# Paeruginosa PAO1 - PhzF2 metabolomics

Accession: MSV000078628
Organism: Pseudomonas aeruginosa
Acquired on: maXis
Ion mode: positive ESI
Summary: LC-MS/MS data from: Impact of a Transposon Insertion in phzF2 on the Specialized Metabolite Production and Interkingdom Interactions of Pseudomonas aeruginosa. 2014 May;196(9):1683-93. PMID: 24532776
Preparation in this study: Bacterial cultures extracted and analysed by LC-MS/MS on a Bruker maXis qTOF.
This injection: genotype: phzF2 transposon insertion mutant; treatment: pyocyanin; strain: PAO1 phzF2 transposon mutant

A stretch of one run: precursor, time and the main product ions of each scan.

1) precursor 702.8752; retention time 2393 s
226.949 999
362.925 259
158.962 211
294.937 177
227.951 134
430.914 111
228.952 63
299.057 42
701.345 37
355.071 36
363.927 36
175.128 28
296.991 28
566.918 28
566.879 26
285.129 25
431.912 25
439.449 25
177.094 24
226.881 24
295.943 24
359.048 24
171.092 23
223.065 23
634.848 23
498.894 22
635.146 22
159.959 20

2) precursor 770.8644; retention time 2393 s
226.949 999
362.921 344
430.909 192
294.936 165
158.963 97
227.944 75
498.908 75
768.130 49
499.894 45
195.003 43
767.119 38
633.150 37
769.117 37
159.036 31
571.291 31
228.955 29
263.233 29
498.137 28
500.897 28
168.137 26
223.058 26
438.191 26
702.890 26
708.494 26
261.176 24
499.945 24
363.927 23
599.482 22

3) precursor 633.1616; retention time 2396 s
226.953 999
158.965 259
362.927 117
227.954 105
358.070 48
90.979 47
294.939 42
295.952 37
159.980 30
498.904 30
430.914 29
397.279 28
179.010 26
159.964 24
429.089 24
223.060 23
228.958 23
299.061 22
357.088 22
359.089 22
280.906 21

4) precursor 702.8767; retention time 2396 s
226.953 999
362.926 244
158.965 197
294.936 190
430.914 135
227.955 114
355.071 52
363.936 39
701.358 32
186.127 27
333.956 27
296.236 26
364.929 26
377.235 26
632.136 26
565.271 25
299.065 24
175.142 23
183.138 23
429.114 23
445.122 23
287.011 22
312.284 22
335.084 22
357.068 22
563.505 22

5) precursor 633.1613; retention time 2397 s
226.953 999
633.153 448
158.965 244
357.062 71
294.940 57
227.954 54
362.929 52
223.065 34
355.073 31
356.081 31
267.005 29
273.191 29
90.979 27
225.063 27
160.043 26
229.011 26
224.068 24
430.919 23
228.963 22
299.066 21
363.930 21
372.089 21
428.236 21
352.901 20

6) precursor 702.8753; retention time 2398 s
226.952 999
362.927 217
158.964 146
294.939 125
430.912 89
355.076 32
227.956 31
363.930 26
498.893 26
659.272 24
371.104 22
229.008 21
431.908 20

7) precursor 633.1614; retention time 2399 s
226.952 999
158.964 263
294.940 140
357.066 72
362.929 52
631.456 48
159.966 45
223.063 43
358.074 40
228.953 39
87.084 35
227.957 35
313.178 35
188.821 34
295.936 34
149.096 32
431.079 32
169.056 30
569.302 28
227.985 27
281.055 26
344.011 26
224.066 24
225.091 24
356.076 24
436.247 24
498.919 24
489.087 23

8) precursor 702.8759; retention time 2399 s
226.952 999
362.926 246
294.939 180
158.964 130
430.917 91
363.934 54
227.953 31
431.916 31
355.062 30
659.280 30
633.154 29
356.066 27
566.868 23
161.028 22
228.956 21
381.952 21
389.257 21
502.881 21
542.106 21
667.417 21
222.978 20
435.209 20
634.152 20
635.159 20
636.126 20

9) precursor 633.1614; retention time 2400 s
226.952 999
158.964 200
294.940 99
362.924 60
227.959 45
357.068 45
356.071 44
90.979 43
224.070 40
225.060 24
430.915 23
297.097 22
429.099 22
173.120 21
403.152 21

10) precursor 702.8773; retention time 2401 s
226.951 999
362.928 235
294.940 181
158.963 179
227.956 128
430.915 74
566.883 57
355.064 52
659.291 43
356.074 41
431.917 39
660.294 39
364.073 37
228.954 36
186.125 28
295.140 28
295.940 28
296.950 28
267.980 27
341.022 27
361.044 26
300.052 25
167.053 23
176.980 23
281.057 23
287.140 23
445.107 23
541.106 23

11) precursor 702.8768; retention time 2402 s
226.951 999
362.925 261
294.939 215
158.962 188
430.912 60
227.955 49
355.066 48
363.931 43
660.288 39
498.917 31
228.957 29
356.066 28
372.094 28
400.755 28
160.972 26
184.072 26
319.222 26
226.997 25
371.201 25
431.891 25
191.174 24
228.855 24
373.111 24
228.996 23
597.363 23
665.550 23
701.251 23
659.262 22

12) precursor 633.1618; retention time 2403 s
226.951 999
158.962 299
362.927 68
294.937 63
356.081 51
227.954 48
430.908 41
357.060 39
281.043 31
129.091 29
300.068 28
596.572 26
366.907 25
397.279 25
283.050 24
225.034 23
285.037 23
337.092 23
149.129 21
225.060 21
228.967 21
286.009 21
360.073 21
123.112 20
135.004 20
245.058 20
295.937 20
355.061 20

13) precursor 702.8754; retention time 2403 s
226.951 999
362.924 160
158.962 159
294.936 98
430.907 64
359.027 44
633.133 44
659.278 37
227.951 24
297.102 24
158.934 23
330.954 23
363.931 23
288.016 22
135.041 21
215.145 21
634.146 20

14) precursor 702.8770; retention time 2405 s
226.950 999
362.925 237
158.963 228
294.936 196
430.912 100
659.282 48
227.954 43
633.146 42
215.157 30
498.903 30
296.992 27
157.105 26
295.931 26
273.175 24
295.214 24
419.126 24
429.090 24
633.385 24
97.064 23
193.078 23
336.213 23
363.929 23
372.373 23
393.302 23
660.278 23
154.094 22
227.197 22
228.955 22

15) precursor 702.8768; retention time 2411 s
226.951 999
362.924 246
294.937 145
659.281 104
158.962 80
660.281 72
430.914 67
228.952 38
227.951 37
363.927 35
137.142 30
181.159 30
226.888 30
661.298 29
498.905 27
354.341 26
359.025 26
296.989 24
356.053 23
149.042 22
280.906 22
299.999 22
431.919 22
296.942 21
429.093 21
429.315 21

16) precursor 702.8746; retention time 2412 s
226.951 999
362.926 168
158.964 153
430.913 131
294.937 111
659.287 85
660.293 64
227.953 42
295.947 33
634.153 32
701.232 30
212.022 26
244.957 26
211.013 25
357.061 25
159.964 24
225.956 24
336.236 24
228.206 23
228.954 23
566.085 23
90.978 22
102.089 22
383.966 22
570.868 22
637.152 22
655.403 22
699.369 22

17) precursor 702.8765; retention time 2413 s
226.953 999
158.965 167
362.927 149
294.939 123
659.297 63
430.914 34
228.951 33
498.901 33
227.956 28
396.728 25
660.287 24
298.936 22
367.261 22
634.889 22
435.298 21
179.151 20
280.270 20
390.932 20

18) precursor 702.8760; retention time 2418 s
226.950 999
362.924 190
158.963 177
294.936 106
430.907 105
227.954 50
432.923 34
355.063 32
498.908 31
289.952 27
167.049 26
228.951 25
231.085 23
363.926 23
359.028 22
566.872 22
659.280 22
252.030 21
295.942 21
301.205 21
387.252 21

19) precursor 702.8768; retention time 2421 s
226.953 999
362.926 285
158.964 164
294.942 148
430.911 72
295.944 61
497.247 42
363.930 40
659.273 36
355.070 30
227.954 29
432.942 27
149.047 26
175.143 26
330.255 26
395.301 26
661.291 26
161.018 25
358.077 25
371.274 25
373.181 25
431.301 25
434.851 25
226.755 24
319.244 24

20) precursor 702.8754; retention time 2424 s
226.954 999
362.930 333
294.943 148
158.965 112
227.957 82
430.915 73
363.932 34
228.960 29
161.079 27
90.978 23
357.063 22
364.929 22
429.247 22
702.877 22
313.180 21
331.219 21
376.935 21
660.272 21
295.949 20
468.112 20
491.076 20
659.287 20
660.315 20
660.361 20

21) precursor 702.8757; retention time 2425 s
226.953 999
362.929 291
294.940 205
158.964 194
430.915 138
227.958 126
155.127 30
142.082 28
161.014 28
226.994 26
228.955 26
303.221 26
363.924 26
387.070 26
452.376 26
477.785 26
335.223 25
429.259 24
498.915 24
223.069 22
355.072 21

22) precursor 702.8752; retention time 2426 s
226.953 999
362.930 258
158.966 166
294.941 164
430.914 95
498.901 69
227.955 40
295.935 35
405.309 34
115.080 32
659.281 32
355.076 30
432.921 30
363.926 29
215.151 26
226.998 25
635.441 25
270.975 24
297.087 24
299.065 24
233.118 23
443.233 23
611.462 23
639.105 23
660.278 20

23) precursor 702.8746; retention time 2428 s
226.953 999
362.930 192
158.965 126
294.941 119
430.924 106
227.957 88
498.905 29
229.998 26
271.056 25
227.035 24
228.958 24
174.939 23
213.099 23
449.344 23
653.429 23
155.062 22
295.945 22
566.888 22
90.981 21
149.048 21
243.079 21
265.264 21
297.084 21

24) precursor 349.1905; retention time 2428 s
347.199 999
142.939 879
163.127 759
347.166 600

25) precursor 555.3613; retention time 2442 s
409.294 999
357.188 925
211.130 766
410.295 242
358.189 225
239.164 195
169.040 160
158.965 151
385.221 134
212.137 121
341.174 121
113.019 104
273.176 95
294.943 91
410.122 91
187.061 82
332.917 82
359.189 82
485.287 82
411.305 78
552.625 78
421.233 69
485.115 69
189.065 65
386.223 61

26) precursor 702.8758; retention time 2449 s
226.952 999
362.929 338
158.965 223
294.939 194
430.915 81
227.957 77
228.958 40
363.935 32
229.148 30
129.989 28
173.108 27
282.193 27
95.906 25
355.078 24
313.207 22
349.198 22

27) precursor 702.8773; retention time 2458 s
226.953 999
362.927 213
294.940 168
158.964 121
227.956 93
430.916 79
186.118 30
498.904 30
228.955 25
365.932 24
516.854 24
432.925 23
359.231 22
88.912 20
364.930 20
437.133 20

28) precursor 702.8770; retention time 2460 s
226.953 999
362.927 219
294.942 169
158.966 154
430.915 75
227.955 41
566.884 39
244.973 37
433.925 32
359.021 28
410.259 26
225.052 25
239.100 24
295.947 24
335.211 24
481.258 24
226.995 23
343.260 23
226.783 21
359.212 21
633.401 21
431.918 20

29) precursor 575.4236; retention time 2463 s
251.162 999
95.086 766
106.954 766
302.058 766
352.139 733
300.208 699
346.217 699
335.149 666
437.316 666
573.403 666
217.120 633
371.164 633
573.481 633
437.241 566
573.351 433

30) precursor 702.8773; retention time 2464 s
226.953 999
158.964 180
362.928 172
294.942 167
430.917 76
227.954 70
409.285 27
198.951 26
228.962 24
312.257 24
129.986 23
226.917 22
447.996 22
467.310 21

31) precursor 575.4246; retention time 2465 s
135.005 999
437.238 659
573.402 659
301.198 519
504.314 480
198.954 459
158.967 440
371.261 400
509.305 400
300.205 380
372.273 380
437.288 380
299.195 359
371.159 300

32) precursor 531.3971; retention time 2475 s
529.387 999
158.965 904
226.951 761
381.152 547
528.161 547
261.137 500
133.085 476
142.120 476
119.089 452
327.109 452
397.266 452
462.311 452

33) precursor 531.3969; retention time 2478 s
158.965 999
141.115 821
226.953 821
529.355 710
123.110 599
338.890 599
287.114 510
128.154 488
394.303 466
399.287 444
529.262 444
112.087 422
393.214 422
529.397 422
405.233 333

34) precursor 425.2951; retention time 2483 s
315.121 999
354.257 896
149.026 758
230.121 758
189.012 723
142.942 586
301.145 482
423.216 482

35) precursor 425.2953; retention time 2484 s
181.093 999
224.205 861
315.118 861
149.044 826
204.045 826
423.221 792
355.274 758
157.014 654
311.140 654
323.149 620
423.273 551

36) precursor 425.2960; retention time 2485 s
315.120 999
251.050 675
150.049 621
382.208 540
254.030 513
315.151 513

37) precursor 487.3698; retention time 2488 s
100.106 999
422.240 999
378.044 827
205.082 792
318.207 792
321.144 758
485.049 758
300.248 723
349.178 689
158.965 620
355.160 517
485.102 448
485.358 448

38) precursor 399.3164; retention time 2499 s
129.990 999
283.260 972
397.325 762
397.262 657
188.162 578
340.352 578
158.957 552
262.071 526
331.211 526
379.295 473

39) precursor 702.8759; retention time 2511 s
226.956 999
362.934 217
294.944 149
158.968 148
633.448 95
430.923 85
227.961 73
295.946 41
270.985 39
355.071 39
363.946 36
618.675 35
159.973 31
391.276 30
348.253 28
284.182 26
295.228 26
627.171 26
337.250 25
380.930 25
228.963 24
289.188 24
635.469 21

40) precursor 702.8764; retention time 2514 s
226.956 999
362.931 189
158.968 159
294.944 136
430.923 72
227.958 58
499.276 40
432.285 37
660.311 29
273.182 28
229.959 24
418.262 24
90.988 23
634.472 23
207.030 22
228.959 22
363.966 22
432.928 22
296.993 21
309.251 21
371.111 21
467.314 21
500.267 21
637.139 21

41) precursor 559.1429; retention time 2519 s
559.138 999
357.068 31
225.066 18
557.305 15
216.927 14
269.008 12
135.041 11
220.101 11
226.043 10
453.327 10
112.088 10
160.969 10
353.304 10
358.014 10
359.077 10
415.057 10
420.300 9
556.466 8
158.966 8
225.041 8
557.193 8
287.005 7
358.080 7
543.106 7

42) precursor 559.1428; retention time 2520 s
559.143 999
357.075 11
301.065 11
358.076 9
299.071 8
225.046 7
300.070 5

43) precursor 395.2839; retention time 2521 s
393.219 999
395.286 101
379.317 71
211.122 54
136.051 49
163.150 49
152.083 47
159.973 47
221.124 47

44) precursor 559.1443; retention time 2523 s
559.144 999

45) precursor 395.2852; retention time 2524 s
393.219 999
395.280 318
211.135 147
150.028 74
207.138 56
379.317 56

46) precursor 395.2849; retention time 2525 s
393.218 999
395.286 120
211.135 67
243.139 50
331.180 48
330.254 44
357.276 44
173.072 40
120.991 38
212.151 38
393.303 38

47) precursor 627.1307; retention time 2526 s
559.142 999
560.142 506
561.141 381
562.140 125
467.114 65
581.125 62
541.131 54
542.127 53
137.002 40
543.120 32
211.022 29
582.127 25
563.141 25
359.062 25
468.109 24
226.957 21

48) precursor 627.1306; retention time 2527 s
559.142 999
560.142 488
561.139 330
562.141 136
541.125 84
137.003 77
581.125 47
543.129 46
563.138 41
211.024 34
583.128 32
542.133 28
467.112 25
582.124 20

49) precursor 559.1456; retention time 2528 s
559.145 999

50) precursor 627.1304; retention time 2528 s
559.142 999
560.144 494
561.140 339
562.141 141
541.131 94
542.134 52
137.004 51
581.125 40
285.048 36
563.137 35
467.109 33
211.023 32
359.061 30
543.131 29
582.126 28
583.134 25
468.105 24
226.955 21

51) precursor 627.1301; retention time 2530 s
559.143 999
560.141 539
561.140 423
562.145 106
541.133 87
581.128 72
137.003 64
563.147 53
467.112 47
543.132 43
542.130 41
582.122 40
211.023 37
226.957 29
359.064 28
583.117 26
468.108 22
584.125 22
360.070 21
544.133 20
